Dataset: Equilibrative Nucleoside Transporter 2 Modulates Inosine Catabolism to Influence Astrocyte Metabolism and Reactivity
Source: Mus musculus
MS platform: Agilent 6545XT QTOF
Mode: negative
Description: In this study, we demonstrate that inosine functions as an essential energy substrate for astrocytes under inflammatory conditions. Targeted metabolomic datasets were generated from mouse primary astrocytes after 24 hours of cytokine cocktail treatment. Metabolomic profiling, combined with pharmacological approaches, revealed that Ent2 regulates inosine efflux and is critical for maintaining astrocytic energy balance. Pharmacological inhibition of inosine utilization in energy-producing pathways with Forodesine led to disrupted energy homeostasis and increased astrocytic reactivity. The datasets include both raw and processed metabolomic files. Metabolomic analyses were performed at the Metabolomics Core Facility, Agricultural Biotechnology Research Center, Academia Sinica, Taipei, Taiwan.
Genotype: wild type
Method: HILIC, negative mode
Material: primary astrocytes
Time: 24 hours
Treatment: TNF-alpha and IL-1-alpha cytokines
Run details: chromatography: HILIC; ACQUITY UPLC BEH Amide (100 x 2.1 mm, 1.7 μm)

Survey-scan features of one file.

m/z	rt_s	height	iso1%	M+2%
306.1	374	1.0e3	-	-
403.6	374	7.1e2	-	-
667.1	374	6.4e2	-	-
611.1	374	4.5e4	13	5
649.1	374	8.5e2	-	-
305.6	374	6.5e2	-	-
633.1	375	9.8e2	-	-
128.0	375	4.4e2	-	-
85.0	375	1.2e3	-	-
99.9	379	3.7e2	-	-
85.0	380	1.4e3	-	-
145.1	381	8.7e2	-	-
482.0	381	7.9e2	-	-
535.1	384	6.5e2	-	-
522.0	389	1.5e3	-	-
435.1	389	5.5e2	-	-
164.0	389	3.7e2	-	-
295.0	390	5.0e2	-	-
79.0	391	4.5e3	-	-
159.1	402	4.4e2	-	-
417.1	402	4.0e2	-	-
79.0	403	3.4e3	-	-
85.0	403	7.0e2	-	-
77.0	404	1.2e3	-	-
79.0	407	2.8e3	-	-
85.0	407	7.1e2	-	-
62.0	414	5.9e2	-	-
85.0	416	4.4e2	-	-
85.0	421	7.1e2	-	-
165.0	422	6.8e2	-	-
79.0	423	2.1e3	-	-
85.0	424	4.7e2	-	-
79.0	427	2.1e3	-	-
255.2	427	4.5e2	-	-
85.0	428	5.7e2	-	-
272.9	430	4.6e2	-	-
79.0	431	1.9e3	-	-
197.0	433	1.1e3	-	-
176.9	433	1.0e3	-	-
79.0	433	1.9e3	-	-
